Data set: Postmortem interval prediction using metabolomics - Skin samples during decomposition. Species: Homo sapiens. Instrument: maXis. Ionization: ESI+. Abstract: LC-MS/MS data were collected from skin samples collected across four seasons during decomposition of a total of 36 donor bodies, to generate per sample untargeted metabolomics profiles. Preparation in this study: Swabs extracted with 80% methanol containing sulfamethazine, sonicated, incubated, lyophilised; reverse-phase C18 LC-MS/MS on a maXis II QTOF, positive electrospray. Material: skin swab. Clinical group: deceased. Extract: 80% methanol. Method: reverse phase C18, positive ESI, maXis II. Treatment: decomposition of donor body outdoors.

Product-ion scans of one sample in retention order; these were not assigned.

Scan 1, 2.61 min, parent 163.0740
m/z	I
105.012	19
105.031	38
105.070	17
106.037	13
117.071	18
131.002	12
163.071	100

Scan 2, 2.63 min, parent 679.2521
m/z	I
337.104	54
338.111	10
365.134	100
366.142	23

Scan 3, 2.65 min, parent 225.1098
m/z	I
95.086	8
97.059	6
99.043	21
101.062	7
109.104	10
119.007	5
121.030	7
123.076	8
125.099	8
135.117	9
141.088	9
143.118	10
149.102	8
161.104	8
161.127	11
165.053	10
165.098	10
166.064	9
168.019	8
169.070	7
180.142	6
183.093	5
184.106	7
189.127	7
191.146	7
206.111	8
207.056	6
207.080	8
207.103	13
207.139	19
209.111	8
209.140	9
209.161	16
209.190	7
211.104	2
225.111	100

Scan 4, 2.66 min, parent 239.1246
m/z	I
85.098	18
95.051	6
95.085	17
99.038	24
105.036	25
117.100	17
147.029	10
163.011	17
163.078	100
164.060	15
164.080	20
183.064	9
194.081	13
195.135	18
197.121	17
209.108	18
213.035	12
217.067	14
219.026	16
220.052	15
220.105	17
221.122	9
222.125	14
223.092	15
233.077	12
237.290	9

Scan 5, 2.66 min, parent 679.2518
m/z	I
337.105	43
338.109	8
365.136	100
366.139	18

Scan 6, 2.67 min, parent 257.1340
m/z	I
97.055	16
111.071	7
117.057	22
129.091	16
151.098	4
160.995	17
163.074	17
164.078	5
167.021	15
167.107	19
178.126	11
179.077	8
179.107	15
191.033	19
196.138	16
201.037	9
215.022	15
220.103	17
221.119	15
233.058	11
237.208	14
239.101	12
240.129	13
241.092	13
241.141	12
247.077	18
248.084	16
249.064	24
253.061	10
257.132	100

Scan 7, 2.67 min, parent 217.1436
m/z	I
105.022	12
105.032	17
125.084	11
131.971	12
138.092	8
171.159	10
171.967	16
199.132	9
201.115	12
217.141	100

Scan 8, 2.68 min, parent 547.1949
m/z	I
233.078	14
261.114	4
265.150	5
311.142	4
337.034	10
337.106	100
338.105	27
365.121	4
481.251	8

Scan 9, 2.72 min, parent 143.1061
m/z	I
83.082	7
97.103	37
102.088	12
107.087	24
122.024	13
125.095	100
143.109	72

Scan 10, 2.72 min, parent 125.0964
m/z	I
97.103	13
107.076	12
125.098	100

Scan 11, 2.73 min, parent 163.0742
m/z	I
105.031	27
144.118	6
163.071	100

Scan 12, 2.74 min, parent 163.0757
m/z	I
105.010	33
105.034	100
105.067	32
106.010	34
116.964	63
129.980	38

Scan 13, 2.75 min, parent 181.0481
m/z	I
96.086	9
139.005	5
153.045	11
159.976	10
168.810	3
175.968	11
181.047	100

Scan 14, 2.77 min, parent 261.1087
m/z	I
99.086	4
125.094	3
155.099	5
159.118	4
167.078	3
173.092	2
174.856	1
178.992	4
183.099	3
185.097	4
189.085	4
189.101	3
191.107	4
207.102	4
225.156	4
227.135	3
233.077	4
239.045	7
241.017	3
243.116	3
244.151	3
245.134	3
245.242	2
261.109	100

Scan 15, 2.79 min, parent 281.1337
m/z	I
81.921	45
93.075	42
99.048	37
107.087	46
123.029	48
123.044	88
140.152	40
142.975	48
144.071	62
147.080	39
149.099	39
150.133	45
159.109	69
175.105	63
178.124	46
181.009	38
197.104	65
198.056	37
207.066	77
209.086	41
211.099	41
221.075	42
221.100	51
225.115	69
226.136	54
235.087	44
247.233	76
253.148	42
263.128	65
263.228	64
264.272	53
265.133	100
265.252	76
279.092	47
279.156	96
279.216	42

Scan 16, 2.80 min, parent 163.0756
m/z	I
105.031	30
106.020	8
106.035	8
154.990	2
163.073	100

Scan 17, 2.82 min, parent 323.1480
m/z	I
105.017	10
105.033	6
137.043	9
137.119	11
149.100	7
153.120	9
183.068	8
195.120	6
196.988	7
209.191	8
213.125	8
216.069	8
222.064	10
225.086	11
229.107	8
243.058	7
247.243	4
259.115	5
263.076	4
265.264	6
273.096	9
282.147	7
283.190	9
283.246	14
305.119	18
305.149	13
306.099	7
306.126	11
307.123	5
318.979	9
319.003	9
321.086	10
321.120	15
321.162	11
321.249	7
323.148	100

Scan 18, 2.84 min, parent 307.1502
m/z	I
91.049	8
95.051	8
99.939	5
119.079	7
123.085	6
145.053	7
149.077	6
153.003	5
162.018	5
164.096	7
186.085	9
213.104	6
249.103	8
252.118	5
255.057	4
255.975	8
263.193	6
265.077	5
271.150	6
284.170	2
287.120	6
289.130	7
291.101	4
291.142	8
305.084	7
305.143	6
305.191	4
305.213	7
307.146	100

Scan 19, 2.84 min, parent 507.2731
m/z	I
95.075	13
107.090	12
133.051	11
167.070	11
177.166	72
178.172	22
187.075	13
195.167	25
213.140	14
213.185	100
214.191	15
251.123	29
261.117	21
265.119	23
266.141	15
267.142	12
271.138	11
273.091	12
279.033	13
282.225	12
284.030	11
284.152	11
295.095	11
299.171	11
306.057	12
307.095	13
327.211	10
337.098	34
365.108	15
375.127	10
375.238	17
376.236	12
409.223	12
411.102	10
498.142	12
505.163	11

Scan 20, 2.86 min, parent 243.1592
m/z	I
91.053	38
95.046	38
99.035	40
105.028	32
107.089	56
125.092	51
143.107	100
147.036	47
158.124	33
167.120	36
179.103	34
196.984	38
200.210	36
203.007	31
207.131	21
209.132	9
214.960	23
215.007	38
220.029	32
225.073	42
225.105	37
225.149	43
227.121	37
229.063	9

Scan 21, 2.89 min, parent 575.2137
m/z	I
168.061	6
173.072	7
181.053	10
223.019	6
227.056	11
233.082	14
261.107	30
262.106	6
263.106	7
265.142	11
267.125	9
268.156	7
277.121	6
279.129	6
283.126	11
285.068	7
285.127	8
305.058	6
305.098	7
307.140	7
309.103	7
314.109	7
317.053	9
317.125	7
337.036	16
337.105	88
338.107	12
341.191	6
343.150	8
365.053	19
365.134	100
366.102	9
366.130	13
374.122	7
408.138	6
560.172	6

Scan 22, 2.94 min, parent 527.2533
m/z	I
163.078	14
183.103	6
185.113	6
186.086	5
243.101	5
265.158	5
267.155	18
268.154	5
273.092	5
281.119	7
284.131	7
316.023	4
327.152	6
327.168	6
328.141	4
333.071	6
345.147	4
345.176	5
350.081	5
363.174	6
365.136	100
366.132	40
367.147	9
379.170	4
395.205	6
407.192	4
468.211	4
525.225	11
525.303	7
527.246	98

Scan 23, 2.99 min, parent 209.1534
m/z	I
91.057	32
99.042	29
105.035	38
107.086	17
109.100	75
121.103	29
123.079	32
128.054	10
130.012	12
133.105	29
134.106	31
135.089	34
135.105	30
149.053	100
151.111	26
191.107	36
191.152	24
193.115	48
200.050	18
203.020	55
209.157	79

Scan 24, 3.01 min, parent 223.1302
m/z	I
107.035	98
140.117	91
149.109	93
163.088	59
177.123	93
195.097	100
205.120	87
205.148	100
207.137	67

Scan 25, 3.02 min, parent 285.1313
m/z	I
93.072	49
97.052	52
100.051	49
101.049	47
111.071	60
111.088	56
111.118	51
121.090	59
125.096	49
129.085	69
133.106	66
149.011	50
151.115	42
157.010	60
163.148	53
177.006	49
179.062	58
183.098	41
185.143	61
195.104	57
196.170	46
211.174	52
213.176	46
214.177	61
225.126	45
227.052	44
228.067	77
247.243	40
249.146	55
265.178	48
267.112	54
267.164	55
269.191	45
283.109	100
283.153	80
283.264	46

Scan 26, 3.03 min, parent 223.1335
m/z	I
109.100	32
137.102	58
146.068	52
157.081	23
161.099	52
163.136	26
167.107	32
187.118	31
189.100	32
205.118	67
207.139	100
207.937	22
219.005	50

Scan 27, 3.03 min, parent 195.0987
m/z	I
95.080	15
109.101	15
124.059	13
169.117	14
177.954	11
181.043	16
185.063	9
195.099	100

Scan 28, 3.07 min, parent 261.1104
m/z	I
97.095	11
98.072	23
99.081	12
137.096	20
183.139	14
189.118	15
207.089	30
207.137	72
221.115	16
225.012	19
225.096	15
225.144	100
226.147	26
227.126	11
227.166	19
243.120	9
244.150	5
244.219	13

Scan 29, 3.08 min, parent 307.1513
m/z	I
105.070	3
137.068	2
148.123	3
155.099	2
163.113	3
166.027	3
166.057	2
179.047	1
183.076	2
185.080	2
207.025	3
207.109	1
210.049	3
215.145	2
219.139	2
221.092	1
221.133	3
227.052	2
227.113	2
228.974	2
245.067	2
247.134	3
263.085	4
263.164	1
263.191	4
267.161	2
289.126	4
291.192	2
304.681	2
305.125	27
305.242	2
307.148	100

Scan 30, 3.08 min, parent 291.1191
m/z	I
121.066	10
158.069	9
159.109	2
165.087	12
169.053	7
182.072	8
192.111	12
199.134	5
201.157	6
207.097	9
219.109	5
227.058	15
228.150	9
235.141	5
247.096	7
251.093	3
255.157	4
256.158	10
257.143	15
263.070	8
273.152	5
275.147	9
275.172	8
281.078	8
289.084	2
289.107	8
289.152	4
291.121	100
